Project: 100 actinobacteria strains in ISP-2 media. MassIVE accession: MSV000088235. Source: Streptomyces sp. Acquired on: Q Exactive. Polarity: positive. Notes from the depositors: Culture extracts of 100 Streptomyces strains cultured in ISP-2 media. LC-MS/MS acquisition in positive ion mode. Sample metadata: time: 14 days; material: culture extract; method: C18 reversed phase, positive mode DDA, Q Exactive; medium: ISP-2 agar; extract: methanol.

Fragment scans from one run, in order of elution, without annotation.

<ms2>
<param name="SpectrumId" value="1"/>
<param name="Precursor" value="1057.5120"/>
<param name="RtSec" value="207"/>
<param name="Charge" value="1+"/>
<mz>472.2534 590.2443 608.2539 700.3640 701.3672 758.9009 904.4412 928.4739 982.4865 1016.0801 1039.5051 1040.5081 1057.5173</mz>
<intensity>14 2 7 24 3 1 1 5 1 1 26 7 100</intensity>
</ms2>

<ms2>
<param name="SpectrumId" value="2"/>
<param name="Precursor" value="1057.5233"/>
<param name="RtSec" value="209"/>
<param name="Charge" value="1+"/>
<mz>127.9061 146.9682 472.2529 608.2533 700.3644 701.3683 849.7841 883.4159 928.4728 929.4800 1039.5063 1040.5126 1057.5178</mz>
<intensity>1 1 15 8 26 4 2 2 5 2 24 6 100</intensity>
</ms2>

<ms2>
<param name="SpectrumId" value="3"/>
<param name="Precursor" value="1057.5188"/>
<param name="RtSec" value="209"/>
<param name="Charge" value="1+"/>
<mz>125.1045 138.8962 200.8570 206.9507 378.1702 396.7728 459.9801 472.2531 593.1903 608.2549 700.3641 701.3631 729.3474 928.4722 954.4828 1039.5067 1040.5042 1057.5171</mz>
<intensity>2 2 2 2 2 2 2 14 2 6 26 3 2 4 3 20 6 100</intensity>
</ms2>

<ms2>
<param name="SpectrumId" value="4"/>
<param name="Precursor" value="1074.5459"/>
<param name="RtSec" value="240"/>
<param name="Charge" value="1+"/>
<mz>120.0808 141.1022 165.1022 195.1491 201.1233 214.1186 229.1185 257.1971 285.1922 313.1871 315.1816 316.1662 333.1922 340.1504 344.1453 360.2243 425.2394 432.2601 448.2194 453.2341 507.2932 522.2548 543.2923 547.2880 550.2504 568.2613 569.2638 715.3295 754.3400 872.4487 882.4360 883.4386 900.4453 901.4493 999.5134 1074.5433</mz>
<intensity>6 31 8 6 9 16 11 5 18 13 12 7 22 21 46 28 32 29 10 22 9 11 5 9 9 100 13 9 12 5 40 9 32 6 9 7</intensity>
</ms2>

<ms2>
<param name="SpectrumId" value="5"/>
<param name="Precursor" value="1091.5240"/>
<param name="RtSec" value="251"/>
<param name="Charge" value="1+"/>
<mz>120.0808 141.1021 165.1022 195.1490 214.1079 214.1186 229.1185 242.1022 285.1923 313.1877 315.1822 316.1657 333.1914 344.1452 357.1295 360.2244 383.1557 432.2612 442.2183 448.2183 470.2134 471.2177 507.2926 521.2234 543.2908 547.2875 561.3029 567.2318 585.2404 624.2482 771.3207 881.4033 889.4272 899.4139 900.4200 917.4256</mz>
<intensity>19 47 18 14 13 22 23 16 37 16 15 15 38 12 53 34 9 39 35 30 100 9 13 10 9 11 12 11 77 9 12 9 11 44 14 41</intensity>
</ms2>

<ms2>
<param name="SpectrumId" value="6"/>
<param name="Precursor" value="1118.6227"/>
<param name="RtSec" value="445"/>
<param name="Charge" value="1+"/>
<mz>155.0103 162.0761 317.0634 325.2737 326.2773 335.0742 339.2894 340.2927 549.2827 563.2985</mz>
<intensity>9 41 6 100 6 7 68 7 7 5</intensity>
</ms2>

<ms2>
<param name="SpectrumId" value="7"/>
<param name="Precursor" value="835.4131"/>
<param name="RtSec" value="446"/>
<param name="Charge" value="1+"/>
<mz>280.0379 287.0197 298.0357 310.0349 324.0515 325.0592 342.0621 396.0964 413.0992 414.1045 433.2513 449.2461 520.2831 729.3390 817.4024 835.4135</mz>
<intensity>5 9 4 6 5 14 35 5 100 13 6 7 9 4 17 57</intensity>
</ms2>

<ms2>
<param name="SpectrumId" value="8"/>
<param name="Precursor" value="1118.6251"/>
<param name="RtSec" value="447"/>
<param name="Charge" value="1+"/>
<mz>155.0104 162.0761 325.2737 326.2769 335.0739 339.2895 340.2930 549.2817 563.2971</mz>
<intensity>10 45 100 7 8 67 5 5 4</intensity>
</ms2>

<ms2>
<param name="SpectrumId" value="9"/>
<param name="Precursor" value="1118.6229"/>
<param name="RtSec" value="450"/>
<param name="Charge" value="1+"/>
<mz>155.0104 162.0761 325.2737 326.2772 335.0735 339.2894 340.2930 549.2820 563.2971</mz>
<intensity>9 38 100 7 8 60 6 8 4</intensity>
</ms2>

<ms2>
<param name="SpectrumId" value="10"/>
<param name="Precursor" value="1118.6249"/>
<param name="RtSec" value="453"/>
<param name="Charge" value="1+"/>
<mz>155.0105 162.0761 311.2580 317.0634 325.2738 326.2770 335.0739 339.2896 340.2928 549.2828 563.2986</mz>
<intensity>9 42 5 5 100 8 8 67 6 7 5</intensity>
</ms2>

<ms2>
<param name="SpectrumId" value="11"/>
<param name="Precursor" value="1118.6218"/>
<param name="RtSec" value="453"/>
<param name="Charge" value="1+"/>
<mz>155.0105 162.0762 325.2739 326.2772 335.0740 339.2896 340.2930 549.2827 563.2986</mz>
<intensity>9 36 100 10 7 67 8 6 4</intensity>
</ms2>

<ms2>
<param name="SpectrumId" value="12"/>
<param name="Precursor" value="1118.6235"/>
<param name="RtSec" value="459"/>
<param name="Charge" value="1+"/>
<mz>155.0103 162.0761 317.0635 325.2737 326.2772 335.0735 339.2894 340.2927 549.2825 563.2980</mz>
<intensity>10 37 5 100 8 7 64 5 7 5</intensity>
</ms2>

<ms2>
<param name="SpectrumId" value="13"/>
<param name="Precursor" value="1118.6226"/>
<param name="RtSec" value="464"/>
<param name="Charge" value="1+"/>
<mz>155.0104 162.0761 311.2580 317.0635 325.2738 326.2773 335.0736 339.2895 340.2928 549.2820 563.2971</mz>
<intensity>9 38 4 4 100 9 7 62 6 8 4</intensity>
</ms2>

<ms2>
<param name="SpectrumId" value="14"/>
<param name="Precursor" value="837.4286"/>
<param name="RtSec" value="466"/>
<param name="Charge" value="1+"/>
<mz>123.0804 280.0388 287.0202 298.0363 310.0348 324.0518 325.0591 327.0753 342.0623 413.0993 414.1053 731.3569 819.4188 820.4214 837.4291</mz>
<intensity>5 4 6 6 7 5 17 4 34 100 11 5 17 8 53</intensity>
</ms2>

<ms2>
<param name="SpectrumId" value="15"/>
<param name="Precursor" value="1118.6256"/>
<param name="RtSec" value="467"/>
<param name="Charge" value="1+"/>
<mz>155.0105 162.0761 311.2578 317.0632 325.2738 326.2773 335.0739 339.2895 340.2933 549.2817 563.2986</mz>
<intensity>9 36 4 4 100 9 7 65 5 6 4</intensity>
</ms2>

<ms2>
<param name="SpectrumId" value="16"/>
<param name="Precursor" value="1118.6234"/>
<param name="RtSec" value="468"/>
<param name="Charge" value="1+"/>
<mz>155.0104 162.0762 311.2587 325.2738 326.2770 335.0737 339.2895 340.2933 549.2824 563.2978</mz>
<intensity>9 41 5 100 7 8 62 5 8 4</intensity>
</ms2>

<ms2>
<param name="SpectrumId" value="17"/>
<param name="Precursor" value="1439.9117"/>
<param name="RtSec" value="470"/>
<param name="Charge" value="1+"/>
<mz>120.0807 141.1021 165.1022 214.1187 229.1183 257.1977 285.1920 313.1875 315.1815 316.1657 333.1923 342.2020 344.1452 360.2238 366.3733 432.2603 448.2191 457.2292 477.4051 478.4091 507.2925 543.2925 547.2877 561.3040 590.4902 658.3196 660.3719 676.3303 705.5176 771.4036 775.3977 789.4152 888.4805 963.5110 1247.7999 1265.8101</mz>
<intensity>7 24 9 14 15 7 20 9 11 8 19 6 19 19 24 26 18 53 100 6 9 5 13 11 6 6 7 9 8 6 7 15 11 6 7 8</intensity>
</ms2>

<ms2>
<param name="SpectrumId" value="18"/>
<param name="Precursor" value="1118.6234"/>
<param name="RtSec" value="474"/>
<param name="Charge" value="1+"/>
<mz>155.0104 162.0761 311.2584 317.0628 325.2737 326.2773 335.0739 339.2894 340.2934 535.4717 549.2817</mz>
<intensity>11 41 5 4 100 8 7 62 5 20 7</intensity>
</ms2>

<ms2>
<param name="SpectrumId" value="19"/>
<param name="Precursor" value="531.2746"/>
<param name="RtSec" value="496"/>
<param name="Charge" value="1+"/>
<mz>119.0856 120.0889 123.0417 133.0648 137.0572</mz>
<intensity>100 6 6 15 4</intensity>
</ms2>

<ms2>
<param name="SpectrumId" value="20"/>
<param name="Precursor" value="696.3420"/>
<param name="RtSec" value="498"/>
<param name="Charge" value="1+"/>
<mz>525.1801 581.2430 582.2465 637.3057 638.3093</mz>
<intensity>27 100 15 26 5</intensity>
</ms2>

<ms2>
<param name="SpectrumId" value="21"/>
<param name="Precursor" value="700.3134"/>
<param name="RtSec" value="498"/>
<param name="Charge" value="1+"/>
<mz>659.2874 660.2907 700.3140</mz>
<intensity>100 21 16</intensity>
</ms2>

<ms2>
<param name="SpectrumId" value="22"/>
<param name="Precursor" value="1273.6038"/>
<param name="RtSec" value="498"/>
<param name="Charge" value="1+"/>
<mz>132.0564 525.1801 581.2429 582.2466 619.2697 637.3046 926.6133 1054.5277 1087.6780</mz>
<intensity>4 24 100 9 5 32 4 4 4</intensity>
</ms2>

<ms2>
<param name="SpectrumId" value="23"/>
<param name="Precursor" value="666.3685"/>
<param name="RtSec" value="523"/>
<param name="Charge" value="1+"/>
<mz>271.2058 279.1142 335.1774 453.1223 509.1850 510.1873 565.2484 621.3104 622.3138</mz>
<intensity>6 9 9 7 36 4 12 100 17</intensity>
</ms2>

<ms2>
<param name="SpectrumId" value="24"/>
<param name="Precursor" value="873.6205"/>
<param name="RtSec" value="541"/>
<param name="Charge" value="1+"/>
<mz>441.2975 442.3007 455.3131 456.3167</mz>
<intensity>92 12 100 13</intensity>
</ms2>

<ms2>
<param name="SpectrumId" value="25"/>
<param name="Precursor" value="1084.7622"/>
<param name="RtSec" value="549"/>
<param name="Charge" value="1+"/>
<mz>174.1832 185.1652 187.1442 197.1279 201.1234 215.1392 236.8457 282.1803 296.1971 297.9763 330.1809 348.1930 361.8682 396.3841 424.3777 429.2488 438.2582 447.2612 451.8379 475.3879 478.3015 493.3998 496.3117 526.3026 530.2946 578.4882 597.3773 606.4827 615.3852 625.3707 626.3703 643.3815 644.3828 661.3915</mz>
<intensity>6 5 7 6 12 11 6 7 22 6 10 7 7 15 13 8 7 10 6 7 7 29 9 17 10 18 9 12 11 77 12 100 22 14</intensity>
</ms2>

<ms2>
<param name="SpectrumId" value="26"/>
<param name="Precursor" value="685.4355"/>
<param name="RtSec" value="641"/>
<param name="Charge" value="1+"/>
<mz>123.0417 137.0573 179.0686 181.0834 188.1351 195.0996 197.0779 209.0789 237.1096 242.9292 251.1248 311.1474 411.1681 613.9654 617.5117 618.5131 681.1354 685.4356</mz>
<intensity>8 5 4 6 4 6 5 5 6 4 4 5 4 4 12 5 4 100</intensity>
</ms2>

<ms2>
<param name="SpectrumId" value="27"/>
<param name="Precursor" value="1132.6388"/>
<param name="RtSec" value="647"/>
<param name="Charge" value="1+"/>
<mz>162.0761 325.2734 339.2893 422.1056 549.4874 550.4904</mz>
<intensity>25 4 24 5 100 13</intensity>
</ms2>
